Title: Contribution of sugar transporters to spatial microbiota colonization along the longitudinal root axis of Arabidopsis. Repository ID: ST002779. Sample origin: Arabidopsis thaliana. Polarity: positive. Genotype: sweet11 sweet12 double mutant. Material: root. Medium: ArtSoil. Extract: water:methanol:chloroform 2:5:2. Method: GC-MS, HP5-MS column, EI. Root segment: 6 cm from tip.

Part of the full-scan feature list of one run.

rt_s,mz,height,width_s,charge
1345,316.1,1.6e3,3,-
1346,450.2,1.6e3,2,-
1346,361.1,1.5e3,4,-
1346,378.1,2.2e3,2,1
1347,156.1,1.5e3,2,-
1352,455.3,1.3e3,2,-
1352,297.0,1.4e3,4,-
1353,295.1,2.7e3,3,-
1353,369.0,1.6e3,3,1
1353,156.9,1.3e3,5,-
1360,134.0,4.3e3,2,-
1360,119.0,5.4e3,3,-
1360,190.0,1.4e3,2,-
1361,236.0,1.3e3,4,-
1364,243.0,1.6e3,1,-
1365,264.0,2.9e3,2,-
1365,169.0,2.9e3,3,-
1365,156.9,1.5e3,13,-
1365,361.2,6.5e3,2,1
1365,243.1,2.1e3,3,-
1365,271.0,2.1e3,3,-
1366,130.0,3.2e3,3,-
1366,155.0,2.0e3,3,-
1369,406.0,1.3e3,17,-
1371,232.0,2.4e3,2,-
1372,145.0,1.7e3,5,-
1372,279.0,1.6e3,2,-
1372,432.1,1.4e3,2,-
1372,369.1,3.8e3,2,-
1372,370.1,1.6e3,2,-
1372,339.0,1.4e3,2,-
1373,296.0,2.8e3,2,-
1373,415.0,2.7e3,3,-
1373,401.0,2.2e3,2,-
1373,295.1,7.4e3,2,-
1373,503.1,5.5e3,2,1
1373,505.1,2.2e3,2,1
1373,297.0,1.9e3,3,-
1381,487.1,1.4e3,4,1
1388,482.4,2.7e3,2,1
